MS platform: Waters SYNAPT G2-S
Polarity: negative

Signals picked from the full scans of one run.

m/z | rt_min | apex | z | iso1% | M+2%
409.312 | 9.22 | 3.6e2 | - | - | -
151.011 | 9.25 | 3.5e2 | - | - | -
106.040 | 9.25 | 2.5e2 | - | - | -
322.886 | 9.27 | 1.2e3 | - | - | -
452.843 | 9.27 | 8.4e2 | - | - | -
324.882 | 9.27 | 4.4e2 | - | - | -
158.979 | 9.27 | 3.6e2 | - | - | -
100.933 | 9.27 | 3.2e2 | - | - | -
118.966 | 9.27 | 2.7e2 | - | - | -
218.983 | 9.27 | 2.6e2 | - | - | -
174.956 | 9.29 | 1.5e4 | 1 | 3 | 2
304.914 | 9.29 | 1.2e4 | 1 | 7 | -
130.966 | 9.29 | 5.8e3 | - | - | -
434.872 | 9.29 | 2.1e3 | - | - | -
146.961 | 9.29 | 2.0e3 | - | - | -
330.839 | 9.29 | 6.8e2 | 1 | 24 | -
102.971 | 9.29 | 5.9e2 | - | - | -
212.982 | 9.29 | 4.4e2 | - | - | -
342.940 | 9.29 | 3.9e2 | - | - | -
242.943 | 9.29 | 3.7e2 | - | - | -
178.948 | 9.29 | 3.7e2 | - | - | -
319.889 | 9.29 | 3.3e2 | - | - | -
200.880 | 9.34 | 1.2e3 | - | - | -
116.928 | 9.37 | 5.0e3 | 1 | 11 | 6
216.854 | 9.37 | 3.0e3 | - | - | -
199.850 | 9.37 | 7.3e2 | - | - | -
217.854 | 9.37 | 7.0e2 | - | - | -
300.806 | 9.37 | 6.5e2 | - | - | -
268.868 | 9.37 | 5.9e2 | - | - | -
135.971 | 9.37 | 2.6e2 | - | - | -
182.950 | 9.38 | 8.5e2 | - | - | -
296.617 | 9.38 | 7.9e2 | - | - | -
140.940 | 9.38 | 3.6e2 | - | - | -
134.894 | 9.38 | 2.9e2 | - | - | -
144.923 | 9.38 | 2.8e2 | - | - | -
499.175 | 9.40 | 2.6e2 | - | - | -
594.241 | 9.44 | 3.4e2 | - | - | -
218.997 | 9.45 | 3.0e2 | - | - | -
276.896 | 9.47 | 4.3e2 | - | - | -
297.117 | 9.47 | 2.7e2 | - | - | -
204.980 | 9.47 | 2.6e2 | - | - | -
401.001 | 9.47 | 2.6e2 | - | - | -
288.884 | 9.47 | 2.4e2 | - | - | -
199.996 | 9.49 | 2.1e3 | 2 | 25 | -
321.044 | 9.49 | 9.3e2 | - | - | -
422.983 | 9.49 | 5.6e2 | - | - | -
310.857 | 9.49 | 3.7e2 | - | - | -
200.996 | 9.49 | 3.6e2 | - | - | -
184.965 | 9.49 | 2.5e2 | - | - | -
411.978 | 9.50 | 1.1e3 | - | - | -
182.921 | 9.50 | 4.4e2 | - | - | -
320.036 | 9.50 | 3.1e2 | - | - | -
262.858 | 9.50 | 3.0e2 | - | - | -
164.928 | 9.50 | 2.4e2 | - | - | -
320.886 | 9.52 | 1.5e3 | - | - | -
150.915 | 9.52 | 8.6e2 | - | - | -
180.899 | 9.52 | 3.0e2 | - | - | -
194.905 | 9.55 | 1.1e3 | - | - | -
146.938 | 9.55 | 1.1e3 | - | - | -
336.859 | 9.55 | 6.3e2 | - | - | -
228.955 | 9.55 | 2.9e2 | - | - | -
190.928 | 9.57 | 1.3e3 | - | - | -
340.835 | 9.57 | 6.1e2 | - | - | -
102.948 | 9.58 | 8.4e2 | - | - | -
180.923 | 9.58 | 3.5e2 | - | - | -
217.861 | 9.58 | 2.9e2 | - | - | -
365.884 | 9.58 | 2.6e2 | - | - | -
228.979 | 9.60 | 6.9e2 | - | - | -
240.910 | 9.60 | 5.5e2 | - | - | -
263.865 | 9.60 | 4.2e2 | - | - | -
324.863 | 9.60 | 2.7e2 | - | - | -
408.821 | 9.62 | 2.7e2 | - | - | -
230.977 | 9.64 | 3.7e2 | - | - | -
307.855 | 9.65 | 5.4e2 | - | - | -
343.915 | 9.67 | 2.4e2 | - | - | -
166.910 | 9.69 | 4.8e2 | - | - | -
195.905 | 9.70 | 3.3e2 | - | - | -
631.183 | 9.75 | 3.4e2 | - | - | -
145.930 | 9.78 | 1.4e3 | - | - | -
239.903 | 9.78 | 8.1e2 | - | - | -
352.857 | 9.78 | 3.4e2 | - | - | -
180.973 | 9.80 | 2.7e2 | - | - | -
182.922 | 9.85 | 2.5e2 | - | - | -
207.930 | 9.87 | 3.4e2 | - | - | -
352.852 | 9.87 | 3.4e2 | - | - | -
101.940 | 9.89 | 5.0e2 | - | - | -
151.923 | 9.89 | 4.4e2 | - | - | -
242.944 | 9.93 | 2.7e2 | - | - | -
195.912 | 9.95 | 3.6e2 | - | - | -
289.885 | 9.97 | 2.4e2 | - | - | -
235.926 | 10.02 | 7.2e2 | - | - | -
207.930 | 10.12 | 2.8e2 | - | - | -
112.985 | 10.13 | 2.5e2 | - | - | -
189.039 | 10.24 | 2.8e2 | - | - | -
102.972 | 10.53 | 2.7e2 | - | - | -
189.039 | 10.58 | 5.6e2 | - | - | -
209.027 | 10.66 | 2.7e2 | - | - | -
116.928 | 10.66 | 2.5e2 | - | - | -
103.014 | 10.75 | 3.0e2 | - | - | -
242.944 | 10.77 | 3.8e2 | - | - | -
434.681 | 10.80 | 7.1e2 | - | - | -
434.714 | 10.80 | 6.3e2 | - | - | -
435.117 | 10.80 | 4.8e2 | - | - | -
438.616 | 10.83 | 1.2e3 | 2 | 80 | -
437.928 | 10.83 | 1.2e3 | - | - | -
439.052 | 10.83 | 1.0e3 | - | - | -
439.189 | 10.83 | 9.9e2 | - | - | -
437.719 | 10.83 | 6.9e2 | - | - | -
438.195 | 10.83 | 6.9e2 | - | - | -
440.104 | 10.83 | 6.7e2 | - | - | -
441.581 | 10.83 | 6.4e2 | - | - | -
437.645 | 10.83 | 5.1e2 | - | - | -
439.208 | 10.83 | 4.7e2 | - | - | -
441.365 | 10.83 | 4.7e2 | - | - | -
436.265 | 10.83 | 4.5e2 | - | - | -
438.552 | 10.83 | 4.4e2 | - | - | -
438.449 | 10.83 | 3.8e2 | - | - | -
438.968 | 10.85 | 1.2e3 | 3 | 69 | -
437.876 | 10.85 | 1.1e3 | 3 | 44 | -
438.751 | 10.85 | 1.1e3 | 3 | 80 | -
438.932 | 10.85 | 1.0e3 | - | - | -
438.796 | 10.85 | 1.0e3 | - | - | -
438.841 | 10.85 | 9.9e2 | 3 | 78 | -
437.990 | 10.85 | 9.8e2 | - | - | -
439.079 | 10.85 | 9.5e2 | 2 | 69 | -
438.860 | 10.85 | 9.4e2 | - | - | -
438.369 | 10.85 | 9.4e2 | - | - | -
437.763 | 10.85 | 8.9e2 | 3 | 53 | -
438.913 | 10.85 | 8.8e2 | - | - | -
440.604 | 10.85 | 8.5e2 | - | - | -
439.110 | 10.85 | 8.4e2 | 2 | 88 | -
439.333 | 10.85 | 8.3e2 | - | - | -
438.988 | 10.85 | 8.1e2 | - | - | -
438.824 | 10.85 | 7.9e2 | - | - | -
439.274 | 10.85 | 7.6e2 | 3 | 63 | -
438.662 | 10.85 | 7.4e2 | - | - | -
438.227 | 10.85 | 7.2e2 | - | - | -
439.222 | 10.85 | 7.1e2 | - | - | -
437.843 | 10.85 | 6.9e2 | - | - | -
438.599 | 10.85 | 6.8e2 | - | - | -
437.791 | 10.85 | 6.8e2 | - | - | -
440.383 | 10.85 | 6.7e2 | - | - | -
440.852 | 10.85 | 6.2e2 | - | - | -
690.098 | 10.85 | 6.2e2 | - | - | -
437.832 | 10.85 | 6.0e2 | - | - | -
688.919 | 10.85 | 5.2e2 | - | - | -
909.624 | 10.85 | 4.7e2 | - | - | -
909.423 | 10.85 | 4.7e2 | - | - | -
440.218 | 10.85 | 4.6e2 | - | - | -
439.498 | 10.85 | 4.5e2 | - | - | -
908.731 | 10.85 | 4.5e2 | - | - | -
436.462 | 10.85 | 4.3e2 | - | - | -
440.079 | 10.85 | 4.3e2 | - | - | -
441.553 | 10.85 | 4.0e2 | 3 | 93 | -
440.970 | 10.85 | 3.7e2 | - | - | -
444.386 | 10.85 | 3.7e2 | - | - | -
441.237 | 10.85 | 3.6e2 | - | - | -
440.802 | 10.85 | 3.5e2 | - | - | -
435.375 | 10.85 | 3.5e2 | - | - | -
442.406 | 10.85 | 3.2e2 | - | - | -
444.898 | 10.85 | 3.2e2 | - | - | -
439.909 | 10.85 | 3.0e2 | - | - | -
439.970 | 10.85 | 2.8e2 | - | - | -
442.052 | 10.85 | 2.7e2 | - | - | -
439.379 | 10.86 | 1.3e3 | - | - | -
438.875 | 10.86 | 1.3e3 | - | - | -
438.691 | 10.86 | 1.1e3 | - | - | -
439.288 | 10.86 | 1.0e3 | - | - | -
439.060 | 10.86 | 9.9e2 | - | - | -
438.903 | 10.86 | 9.1e2 | 3 | 110 | -
439.143 | 10.86 | 9.0e2 | 2 | 82 | -
438.815 | 10.86 | 8.9e2 | - | - | -
438.025 | 10.86 | 8.6e2 | - | - | -
440.557 | 10.86 | 8.4e2 | 3 | 73 | -
437.917 | 10.86 | 8.3e2 | 3 | 78 | -
438.146 | 10.86 | 7.2e2 | - | - | -
434.966 | 10.86 | 6.8e2 | - | - | -
187.097 | 10.86 | 6.8e2 | - | - | -
437.974 | 10.86 | 6.8e2 | - | - | -
442.786 | 10.86 | 6.5e2 | - | - | -
440.417 | 10.86 | 6.2e2 | - | - | -
443.416 | 10.86 | 5.8e2 | - | - | -
441.150 | 10.86 | 5.7e2 | - | - | -
437.707 | 10.86 | 5.4e2 | - | - | -
437.632 | 10.86 | 4.9e2 | - | - | -
441.807 | 10.86 | 4.8e2 | - | - | -
438.317 | 10.86 | 4.8e2 | - | - | -
440.168 | 10.86 | 4.6e2 | - | - | -
440.659 | 10.86 | 4.5e2 | 3 | 73 | -
439.718 | 10.86 | 4.3e2 | - | - | -
909.263 | 10.86 | 3.8e2 | - | - | -
910.062 | 10.86 | 3.6e2 | - | - | -
450.430 | 10.86 | 3.6e2 | - | - | -
449.135 | 10.86 | 3.3e2 | - | - | -
442.671 | 10.86 | 3.0e2 | - | - | -
436.358 | 10.86 | 2.9e2 | - | - | -
909.589 | 10.86 | 2.6e2 | - | - | -
438.007 | 10.88 | 1.2e3 | - | - | -
438.882 | 10.88 | 9.7e2 | - | - | -
439.099 | 10.88 | 9.0e2 | 3 | 102 | -
